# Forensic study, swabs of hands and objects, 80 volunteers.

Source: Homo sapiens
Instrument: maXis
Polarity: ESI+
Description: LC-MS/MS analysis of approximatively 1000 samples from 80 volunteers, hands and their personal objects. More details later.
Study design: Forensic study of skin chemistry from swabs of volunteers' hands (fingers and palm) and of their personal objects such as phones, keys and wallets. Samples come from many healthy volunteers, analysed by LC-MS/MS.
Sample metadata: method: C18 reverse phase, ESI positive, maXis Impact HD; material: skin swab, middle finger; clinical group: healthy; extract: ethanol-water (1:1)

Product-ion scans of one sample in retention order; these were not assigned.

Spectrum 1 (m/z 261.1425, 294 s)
m/z & intensité \\
153.0855 & 370 \\
162.0022 & 356 \\
212.0527 & 438 \\
227.1270 & 363 \\
237.1026 & 540 \\
242.1214 & 459 \\
245.0750 & 376 \\
245.1946 & 500 \\
251.0834 & 445 \\
261.1408 & 999 \\

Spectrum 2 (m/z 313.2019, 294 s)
m/z & intensité \\
97.0981 & 999 \\
149.0573 & 794 \\
167.0686 & 562 \\
171.0985 & 830 \\
179.0173 & 553 \\
185.1329 & 553 \\
232.1304 & 562 \\
291.1661 & 562 \\
296.2525 & 990 \\
297.2088 & 678 \\

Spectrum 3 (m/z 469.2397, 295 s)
m/z & intensité \\
76.0047 & 173 \\
137.1317 & 268 \\
227.1287 & 294 \\
245.1384 & 413 \\
286.9983 & 197 \\
451.2953 & 294 \\
453.2456 & 391 \\
467.2170 & 228 \\
467.2727 & 173 \\
469.2420 & 999 \\

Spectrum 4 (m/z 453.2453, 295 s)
m/z & intensité \\
101.0577 & 95 \\
107.0999 & 100 \\
125.0955 & 154 \\
127.1090 & 113 \\
215.0707 & 105 \\
291.1284 & 97 \\
292.0958 & 117 \\
383.1681 & 105 \\
451.2790 & 325 \\
453.2461 & 999 \\

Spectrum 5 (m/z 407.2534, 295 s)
m/z & intensité \\
111.0778 & 343 \\
139.0490 & 501 \\
203.1849 & 226 \\
211.1155 & 244 \\
237.1589 & 368 \\
251.1932 & 346 \\
388.2289 & 250 \\
400.6876 & 250 \\
405.2221 & 226 \\
407.2514 & 999 \\

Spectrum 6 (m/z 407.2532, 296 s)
m/z & intensité \\
121.0382 & 181 \\
139.0501 & 409 \\
140.0567 & 99 \\
151.0705 & 74 \\
155.1456 & 168 \\
183.2014 & 84 \\
184.0661 & 75 \\
321.1861 & 76 \\
396.6873 & 81 \\
407.2516 & 999 \\

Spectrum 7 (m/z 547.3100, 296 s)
m/z & intensité \\
129.0914 & 573 \\
177.1286 & 535 \\
227.1274 & 957 \\
355.2051 & 492 \\
387.2397 & 535 \\
401.2053 & 535 \\
512.2706 & 502 \\
529.2948 & 999 \\
545.2985 & 563 \\
545.3388 & 635 \\

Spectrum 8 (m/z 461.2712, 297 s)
m/z & intensité \\
99.0402 & 464 \\
173.1237 & 464 \\
175.0698 & 490 \\
229.1387 & 568 \\
252.9611 & 496 \\
276.8192 & 653 \\
362.6826 & 470 \\
383.1822 & 555 \\
459.2599 & 810 \\
461.2776 & 999 \\

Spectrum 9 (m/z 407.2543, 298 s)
m/z & intensité \\
139.0488 & 999 \\
171.1247 & 644 \\
187.0939 & 775 \\
189.1251 & 654 \\
221.1751 & 579 \\
227.1693 & 672 \\
244.0962 & 588 \\
291.9677 & 672 \\
375.1876 & 728 \\
405.2447 & 700 \\

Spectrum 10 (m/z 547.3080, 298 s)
m/z & intensité \\
179.0894 & 509 \\
184.1769 & 490 \\
201.1139 & 490 \\
227.1256 & 578 \\
341.7705 & 572 \\
355.2223 & 584 \\
387.1978 & 679 \\
529.2892 & 565 \\
545.2372 & 679 \\
545.3477 & 999 \\

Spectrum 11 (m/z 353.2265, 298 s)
m/z & intensité \\
123.1231 & 211 \\
149.1029 & 175 \\
156.1359 & 180 \\
161.1326 & 211 \\
191.0684 & 189 \\
195.0762 & 164 \\
261.0977 & 164 \\
281.1027 & 208 \\
351.6682 & 172 \\
353.2283 & 999 \\

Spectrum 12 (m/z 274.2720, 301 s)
m/z & intensité \\
106.0903 & 90 \\
121.1059 & 98 \\
123.0409 & 93 \\
125.0912 & 88 \\
149.0493 & 98 \\
161.0951 & 91 \\
230.2533 & 139 \\
256.1867 & 99 \\
256.2090 & 95 \\
274.2701 & 999 \\

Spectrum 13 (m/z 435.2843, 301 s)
m/z & intensité \\
121.0396 & 435 \\
139.0520 & 787 \\
185.1545 & 296 \\
233.0945 & 318 \\
306.7139 & 282 \\
335.1978 & 450 \\
345.0558 & 307 \\
417.2718 & 344 \\
433.2615 & 479 \\
435.2782 & 999 \\

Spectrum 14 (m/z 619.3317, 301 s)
m/z & intensité \\
233.1916 & 563 \\
389.1997 & 626 \\
413.2238 & 866 \\
428.6932 & 531 \\
431.2242 & 576 \\
537.1219 & 500 \\
573.1490 & 999 \\
583.3182 & 538 \\
601.3068 & 746 \\
617.3578 & 576 \\

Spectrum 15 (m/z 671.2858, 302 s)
m/z & intensité \\
209.1132 & 198 \\
311.1443 & 186 \\
363.2051 & 226 \\
468.2643 & 208 \\
469.2714 & 181 \\
668.3917 & 193 \\
669.2919 & 206 \\
669.3318 & 265 \\
669.3963 & 263 \\
671.2865 & 999 \\

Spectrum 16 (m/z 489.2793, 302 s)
m/z & intensité \\
163.1097 & 738 \\
213.1135 & 710 \\
254.2368 & 663 \\
259.2343 & 981 \\
321.1794 & 738 \\
372.2010 & 654 \\
437.2845 & 999 \\
470.0770 & 654 \\
487.2904 & 738 \\
487.2964 & 981 \\

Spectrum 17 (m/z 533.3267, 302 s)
m/z & intensité \\
115.0367 & 616 \\
121.0622 & 616 \\
159.1167 & 635 \\
172.1766 & 719 \\
184.0712 & 896 \\
273.1568 & 663 \\
343.1700 & 626 \\
531.1889 & 999 \\
531.3205 & 691 \\
531.3535 & 840 \\

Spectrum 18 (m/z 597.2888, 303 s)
m/z & intensité \\
192.1464 & 108 \\
197.0745 & 113 \\
211.0868 & 114 \\
213.0929 & 105 \\
351.2161 & 131 \\
407.7015 & 95 \\
409.1789 & 135 \\
437.2129 & 226 \\
595.3369 & 158 \\
597.2818 & 999 \\

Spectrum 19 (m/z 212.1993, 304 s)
m/z & intensité \\
99.0430 & 75 \\
117.0667 & 80 \\
135.1135 & 71 \\
149.0758 & 65 \\
162.0096 & 64 \\
168.1288 & 65 \\
177.1654 & 65 \\
195.1316 & 69 \\
200.1081 & 91 \\
212.2006 & 999 \\

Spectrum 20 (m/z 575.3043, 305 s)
m/z & intensité \\
124.9965 & 555 \\
189.1119 & 795 \\
199.0943 & 999 \\
227.1269 & 625 \\
257.0731 & 514 \\
387.2036 & 759 \\
520.3493 & 579 \\
540.2873 & 549 \\
557.3035 & 590 \\
573.3359 & 724 \\

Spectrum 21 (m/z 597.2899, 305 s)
m/z & intensité \\
79.0554 & 330 \\
155.0692 & 334 \\
227.1284 & 502 \\
271.2281 & 339 \\
283.1855 & 308 \\
285.1928 & 308 \\
351.1884 & 383 \\
519.3514 & 739 \\
577.3265 & 379 \\
597.2908 & 999 \\

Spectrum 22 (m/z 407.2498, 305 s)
m/z & intensité \\
95.0938 & 188 \\
114.0912 & 165 \\
121.0392 & 846 \\
122.0403 & 221 \\
171.1361 & 355 \\
275.1472 & 167 \\
365.1273 & 244 \\
371.2403 & 218 \\
389.2441 & 788 \\
407.2494 & 999 \\

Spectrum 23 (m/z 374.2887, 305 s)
m/z & intensité \\
77.0377 & 617 \\
111.0779 & 578 \\
148.9852 & 905 \\
149.0593 & 578 \\
213.0379 & 585 \\
315.2142 & 617 \\
331.1470 & 679 \\
355.2082 & 999 \\
356.2592 & 773 \\
357.2887 & 663 \\

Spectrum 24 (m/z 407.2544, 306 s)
m/z & intensité \\
99.0801 & 125 \\
111.0916 & 114 \\
121.0387 & 213 \\
123.0806 & 115 \\
129.0545 & 140 \\
171.1374 & 146 \\
257.1529 & 164 \\
365.1329 & 263 \\
389.2427 & 213 \\
407.2524 & 999 \\

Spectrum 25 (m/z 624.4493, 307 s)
m/z & intensité \\
197.1901 & 36 \\
250.2509 & 96 \\
280.2621 & 419 \\
280.3013 & 26 \\
281.2606 & 98 \\
298.2726 & 128 \\
299.2703 & 46 \\
316.2827 & 999 \\
317.2866 & 165 \\
318.2885 & 28 \\

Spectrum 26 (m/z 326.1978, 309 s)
m/z & intensité \\
97.0999 & 537 \\
98.9816 & 813 \\
109.0975 & 611 \\
123.0848 & 865 \\
144.0346 & 872 \\
183.1723 & 999 \\
184.1794 & 850 \\
201.1868 & 969 \\
219.1881 & 872 \\
307.1847 & 760 \\

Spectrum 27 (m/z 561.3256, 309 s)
m/z & intensité \\
153.0941 & 515 \\
171.1046 & 525 \\
213.1115 & 679 \\
227.1225 & 783 \\
355.2098 & 783 \\
373.2191 & 664 \\
415.2392 & 633 \\
525.3063 & 937 \\
543.2896 & 675 \\
543.3203 & 999 \\

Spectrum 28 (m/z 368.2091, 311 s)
m/z & intensité \\
173.0779 & 401 \\
183.1771 & 384 \\
223.1717 & 368 \\
235.1080 & 373 \\
265.0955 & 368 \\
305.1979 & 395 \\
324.2178 & 384 \\
348.2482 & 999 \\
349.2550 & 395 \\
366.2270 & 346 \\

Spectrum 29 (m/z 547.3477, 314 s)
m/z & intensité \\
171.1048 & 532 \\
199.1301 & 506 \\
218.0725 & 358 \\
227.1295 & 423 \\
230.2464 & 999 \\
245.1334 & 720 \\
359.2433 & 750 \\
388.2408 & 366 \\
493.3344 & 380 \\
529.3376 & 799 \\

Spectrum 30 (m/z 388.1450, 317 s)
m/z & intensité \\
109.1006 & 385 \\
175.0174 & 692 \\
239.1309 & 739 \\
257.1401 & 514 \\
268.2630 & 999 \\
275.1452 & 467 \\
331.1336 & 696 \\
341.1343 & 410 \\
365.1259 & 496 \\
383.1401 & 524 \\

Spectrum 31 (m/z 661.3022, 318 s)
m/z & intensité \\
177.1019 & 132 \\
253.1284 & 156 \\
259.1508 & 141 \\
262.2256 & 179 \\
284.2301 & 143 \\
294.1687 & 166 \\
351.1768 & 172 \\
353.1346 & 999 \\
354.1384 & 393 \\
356.1998 & 141 \\

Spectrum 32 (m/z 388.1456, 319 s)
m/z & intensité \\
136.9227 & 552 \\
258.2044 & 418 \\
268.2592 & 487 \\
275.1451 & 452 \\
341.1299 & 681 \\
364.1438 & 502 \\
365.1269 & 999 \\
366.1307 & 467 \\
383.1405 & 924 \\
384.1415 & 517 \\

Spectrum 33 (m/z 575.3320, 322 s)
m/z & intensité \\
119.0841 & 999 \\
156.1109 & 424 \\
213.1063 & 419 \\
215.1282 & 677 \\
227.1328 & 542 \\
245.1406 & 601 \\
442.2457 & 424 \\
459.7946 & 419 \\
555.3564 & 435 \\
557.3652 & 424 \\

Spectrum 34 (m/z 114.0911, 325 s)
m/z & intensité \\
102.5072 & 139 \\
114.0906 & 999 \\

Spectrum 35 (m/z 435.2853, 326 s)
m/z & intensité \\
121.0373 & 311 \\
123.1113 & 176 \\
136.9195 & 229 \\
171.1154 & 200 \\
341.1304 & 186 \\
359.1567 & 149 \\
364.1387 & 208 \\
417.2700 & 347 \\
418.2859 & 223 \\
435.2878 & 999 \\

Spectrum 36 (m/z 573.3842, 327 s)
m/z & intensité \\
100.1141 & 182 \\
119.1089 & 571 \\
120.1096 & 233 \\
143.1164 & 354 \\
243.2063 & 236 \\
287.1962 & 630 \\
311.1200 & 148 \\
405.2983 & 236 \\
455.2855 & 230 \\
573.3851 & 999 \\

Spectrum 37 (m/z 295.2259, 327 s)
m/z & intensité \\
91.0542 & 686 \\
125.0977 & 559 \\
135.1143 & 999 \\
161.1327 & 813 \\
167.1146 & 593 \\
191.1804 & 567 \\
192.0527 & 601 \\
277.2163 & 618 \\
279.2323 & 940 \\
295.2287 & 728 \\

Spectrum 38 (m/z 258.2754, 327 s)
m/z & intensité \\
95.0792 & 475 \\
99.0607 & 508 \\
99.0799 & 633 \\
157.0832 & 533 \\
181.1164 & 524 \\
184.0738 & 541 \\
221.1181 & 674 \\
223.1744 & 508 \\
223.2338 & 458 \\
258.2785 & 999 \\

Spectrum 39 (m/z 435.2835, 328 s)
m/z & intensité \\
111.0485 & 430 \\
285.1525 & 468 \\
341.1311 & 967 \\
359.1426 & 461 \\
364.1383 & 512 \\
373.1293 & 443 \\
375.2250 & 417 \\
414.1531 & 841 \\
417.2780 & 816 \\
435.2890 & 999 \\

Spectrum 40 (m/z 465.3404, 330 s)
m/z & intensité \\
99.0787 & 917 \\
103.0574 & 378 \\
115.0762 & 451 \\
157.1210 & 999 \\
207.0701 & 524 \\
215.1621 & 766 \\
219.0986 & 437 \\
391.1447 & 388 \\
414.1544 & 664 \\
465.3342 & 597 \\

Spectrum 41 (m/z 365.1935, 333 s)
m/z & intensité \\
133.0925 & 241 \\
135.0743 & 255 \\
136.9220 & 299 \\
213.9937 & 251 \\
223.1402 & 295 \\
278.2829 & 248 \\
282.1330 & 310 \\
299.1266 & 306 \\
302.2462 & 262 \\
365.1894 & 999 \\

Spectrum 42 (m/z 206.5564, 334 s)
m/z & intensité \\
85.0524 & 182 \\
105.0344 & 999 \\
115.0656 & 127 \\
117.0022 & 131 \\
160.9878 & 226 \\
178.9998 & 406 \\
186.0751 & 135 \\
195.0488 & 202 \\
196.0430 & 144 \\
197.0098 & 366 \\

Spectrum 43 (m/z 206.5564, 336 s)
m/z & intensité \\
105.0119 & 173 \\
105.0327 & 999 \\
106.0385 & 315 \\
109.0799 & 151 \\
149.0346 & 175 \\
160.9886 & 267 \\
186.0480 & 154 \\
195.0489 & 334 \\
197.0088 & 262 \\
204.0467 & 310 \\

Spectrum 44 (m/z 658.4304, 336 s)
m/z & intensité \\
291.2692 & 68 \\
308.2921 & 349 \\
309.2973 & 134 \\
310.2961 & 68 \\
326.3091 & 161 \\
337.1012 & 71 \\
338.1092 & 61 \\
343.1306 & 112 \\
344.3157 & 999 \\
345.3170 & 214 \\

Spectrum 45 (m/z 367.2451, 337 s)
m/z & intensité \\
99.0787 & 226 \\
143.0818 & 212 \\
204.1754 & 195 \\
257.2027 & 238 \\
273.1831 & 192 \\
327.0805 & 221 \\
345.2112 & 314 \\
349.2226 & 177 \\
365.1881 & 174 \\
367.2470 & 999 \\

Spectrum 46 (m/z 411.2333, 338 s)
m/z & intensité \\
83.0913 & 255 \\
105.0751 & 251 \\
145.1011 & 215 \\
187.1126 & 288 \\
238.0830 & 221 \\
324.1103 & 282 \\
365.1229 & 215 \\
394.2875 & 225 \\
409.2433 & 215 \\
411.2374 & 999 \\

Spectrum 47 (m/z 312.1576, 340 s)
m/z & intensité \\
112.0746 & 416 \\
149.0580 & 999 \\
169.0633 & 909 \\
199.0692 & 746 \\
227.0724 & 999 \\
268.2588 & 434 \\
277.2143 & 583 \\
293.2144 & 642 \\
295.2337 & 470 \\
312.1622 & 560 \\

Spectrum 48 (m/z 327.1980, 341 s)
m/z & intensité \\
113.0582 & 979 \\
148.1236 & 649 \\
157.0759 & 840 \\
163.1503 & 899 \\
164.1421 & 720 \\
227.1119 & 660 \\
252.1743 & 749 \\
311.2108 & 899 \\
325.2601 & 789 \\
327.1959 & 999 \\

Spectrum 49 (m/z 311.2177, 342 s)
m/z & intensité \\
108.9720 & 654 \\
114.0962 & 672 \\
159.0252 & 645 \\
167.0300 & 663 \\
227.0713 & 863 \\
234.1518 & 699 \\
249.2199 & 818 \\
293.2161 & 999 \\
294.2064 & 836 \\
295.2216 & 863 \\

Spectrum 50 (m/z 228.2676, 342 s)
m/z & intensité \\
109.0965 & 45 \\
119.0842 & 46 \\
121.0971 & 57 \\
127.1292 & 61 \\
151.0556 & 34 \\
151.1118 & 33 \\
191.1457 & 47 \\
209.1546 & 57 \\
224.1080 & 69 \\
228.2681 & 999 \\

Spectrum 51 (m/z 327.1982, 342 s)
m/z & intensité \\
81.0724 & 682 \\
99.0794 & 633 \\
153.1272 & 742 \\
155.1014 & 722 \\
165.1623 & 682 \\
213.0579 & 623 \\
219.1246 & 633 \\
228.1104 & 623 \\
259.1957 & 682 \\
327.2012 & 999 \\

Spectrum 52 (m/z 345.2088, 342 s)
m/z & intensité \\
146.1102 & 486 \\
148.9885 & 480 \\
163.0726 & 545 \\
226.2199 & 532 \\
240.2371 & 559 \\
251.1650 & 486 \\
327.1932 & 880 \\
327.2624 & 697 \\
328.1998 & 959 \\
343.2446 & 999 \\

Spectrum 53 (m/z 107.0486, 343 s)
m/z & intensité \\
79.0554 & 98 \\
95.0619 & 85 \\
96.0509 & 161 \\
107.0494 & 999 \\

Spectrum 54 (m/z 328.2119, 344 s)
m/z & intensité \\
91.0562 & 402 \\
103.8924 & 391 \\
113.0590 & 502 \\
127.0754 & 413 \\
127.1171 & 424 \\
135.1215 & 497 \\
140.9991 & 413 \\
231.2322 & 999 \\
249.2633 & 452 \\
326.3353 & 608 \\

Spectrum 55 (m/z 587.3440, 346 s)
m/z & intensité \\
125.0989 & 209 \\
133.0858 & 216 \\
171.0972 & 325 \\
227.1267 & 667 \\
381.2285 & 247 \\
397.2221 & 307 \\
399.2376 & 999 \\
415.2318 & 310 \\
552.3307 & 215 \\
569.3342 & 254 \\

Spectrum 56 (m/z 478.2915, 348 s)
m/z & intensité \\
139.0868 & 412 \\
155.0942 & 429 \\
199.1693 & 931 \\
337.2772 & 999 \\
338.2802 & 627 \\
405.1603 & 785 \\
405.2415 & 435 \\
460.2827 & 581 \\
476.3171 & 440 \\
476.3581 & 542 \\

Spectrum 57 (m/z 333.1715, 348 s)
m/z & intensité \\
129.0507 & 389 \\
131.0821 & 825 \\
132.0615 & 389 \\
147.0418 & 389 \\
188.1256 & 377 \\
253.2136 & 999 \\
254.2193 & 622 \\
255.2236 & 407 \\
331.1933 & 562 \\
331.2208 & 443 \\

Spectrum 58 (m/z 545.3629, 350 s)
m/z & intensité \\
104.1013 & 90 \\
109.1020 & 102 \\
184.0738 & 80 \\
258.2783 & 92 \\
447.2213 & 70 \\
483.2595 & 77 \\
503.3190 & 74 \\
504.3203 & 80 \\
526.3752 & 99 \\
545.3655 & 999 \\

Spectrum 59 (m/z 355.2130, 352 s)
m/z & intensité \\
85.1003 & 49 \\
89.0598 & 44 \\
99.1202 & 44 \\
107.0704 & 999 \\
124.9894 & 66 \\
187.0243 & 130 \\
275.2541 & 102 \\
276.2626 & 70 \\
313.1783 & 90 \\
331.1890 & 92 \\

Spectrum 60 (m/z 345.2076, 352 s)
m/z & intensité \\
101.0592 & 369 \\
121.0687 & 364 \\
151.0948 & 364 \\
159.1256 & 467 \\
163.1472 & 386 \\
181.1567 & 391 \\
283.2928 & 516 \\
327.2017 & 912 \\
328.2643 & 505 \\
345.2083 & 999 \\
